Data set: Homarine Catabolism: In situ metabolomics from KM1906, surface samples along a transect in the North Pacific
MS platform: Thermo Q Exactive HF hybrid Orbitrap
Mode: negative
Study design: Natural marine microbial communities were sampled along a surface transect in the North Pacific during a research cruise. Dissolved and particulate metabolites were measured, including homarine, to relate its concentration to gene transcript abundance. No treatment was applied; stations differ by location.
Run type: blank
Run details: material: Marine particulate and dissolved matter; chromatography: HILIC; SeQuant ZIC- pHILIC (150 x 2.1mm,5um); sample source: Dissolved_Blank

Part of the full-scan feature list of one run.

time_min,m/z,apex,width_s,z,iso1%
5.58,134.035,1.3e5,25,-,-
5.58,65.013,1.3e5,7,-,-
5.58,227.100,1.2e5,27,-,-
5.58,88.039,9.6e4,33,-,-
5.58,150.066,8.4e4,18,-,-
5.58,95.024,7.0e4,13,-,-
5.58,97.040,6.7e4,6,-,-
5.59,215.082,8.1e4,14,-,-
5.59,283.629,7.6e4,10,-,-
5.59,117.055,7.3e4,40,-,-
5.59,171.066,7.3e4,5,-,-
5.61,91.980,5.4e4,4,-,-
5.62,473.283,1.2e5,52,-,-
5.62,157.086,5.2e4,13,-,-
5.64,112.998,7.7e4,27,-,-
5.65,61.036,7.7e4,24,-,-
5.67,212.240,1.5e5,17,-,-
5.68,249.970,7.3e4,21,-,-
5.68,144.975,5.5e4,9,-,-
5.71,200.002,9.8e4,19,-,-
5.71,146.024,8.2e4,6,-,-
5.71,156.943,6.8e4,17,-,-
5.73,139.058,3.1e5,32,-,-
5.73,116.927,2.9e5,25,-,-
5.73,183.102,5.6e4,21,-,-
5.73,332.884,5.1e4,7,-,-
5.74,170.996,6.3e4,6,-,-
5.74,93.017,5.8e4,18,-,-
5.76,233.924,5.9e4,13,-,-
5.77,65.013,1.6e5,6,-,-
5.77,120.056,1.5e5,9,-,-
5.77,171.066,1.1e5,5,-,-
5.77,81.045,1.0e5,15,-,-
5.77,113.060,6.4e4,13,-,-
5.77,164.035,6.3e4,5,-,-
5.80,87.008,5.2e4,5,-,-
5.82,281.249,9.8e4,52,-,-
5.82,160.040,4.6e4,7,-,-
5.83,238.127,6.5e4,11,-,-
5.83,215.082,5.9e4,5,-,-
5.85,168.049,8.4e4,26,-,-
5.85,100.039,5.7e4,9,-,-
5.85,206.046,5.3e4,9,-,-
5.86,79.956,1.0e5,14,-,-
5.86,172.121,8.7e4,18,-,-
5.86,97.999,7.5e4,25,-,-
5.88,109.941,8.2e4,46,-,-
5.89,82.040,2.4e5,8,-,-
5.89,82.029,1.6e5,6,-,-
5.89,114.019,8.5e4,53,-,-
5.89,91.980,4.6e4,10,-,-
5.91,145.051,2.4e5,6,-,-
5.91,120.056,2.0e5,7,-,-
5.91,134.035,1.8e5,14,-,-
5.91,148.051,1.2e5,17,-,-
5.91,107.024,1.1e5,6,-,-
5.91,215.082,7.0e4,11,-,-
5.91,112.998,4.0e4,9,-,-
5.92,208.934,7.9e4,9,-,-
5.96,293.176,1.2e5,77,-,-
5.96,146.097,8.4e4,21,-,-
5.96,169.086,4.5e4,8,-,-
5.97,268.946,1.8e5,27,-,-
5.97,161.035,1.5e5,24,-,-
5.97,311.902,5.6e4,7,-,-
5.97,129.060,4.9e4,8,-,-
5.97,174.962,4.7e4,7,-,-
6.00,61.017,2.1e5,9,-,-
6.00,212.016,1.4e5,24,-,-
6.00,188.093,5.2e4,13,-,-
6.02,156.954,5.6e4,9,-,-
6.02,94.029,5.5e4,8,-,-
6.02,143.070,4.9e4,8,-,-
6.05,65.013,2.4e5,6,-,-
6.05,92.024,2.0e5,6,-,-
6.05,130.040,9.9e4,6,-,-
6.05,118.040,9.9e4,6,-,-
6.05,110.035,7.6e4,11,-,-
6.05,107.024,6.3e4,8,-,-
6.05,144.045,5.0e4,10,-,-
6.06,107.043,9.8e4,10,-,-
6.06,292.192,7.1e4,11,-,-
6.08,227.094,1.0e5,32,-,-
6.09,170.996,7.0e4,28,-,-
6.09,157.051,6.6e4,7,-,-
6.11,114.935,9.3e4,9,-,-
6.13,258.921,1.1e5,26,-,-
6.14,346.924,8.6e4,23,-,-
6.14,206.046,5.8e4,8,-,-
6.14,117.928,5.3e4,15,-,-
6.17,238.128,6.8e4,15,-,-
6.20,137.023,7.8e4,31,-,-
6.20,188.939,5.6e4,19,-,-
6.25,221.154,1.3e5,63,-,-
6.27,227.091,1.1e5,14,-,-
6.27,144.975,7.4e4,7,-,-
6.28,63.961,7.7e4,16,-,-
6.28,249.970,7.6e4,16,-,-
6.28,93.017,7.5e4,7,-,-
6.30,212.019,1.6e5,15,-,-
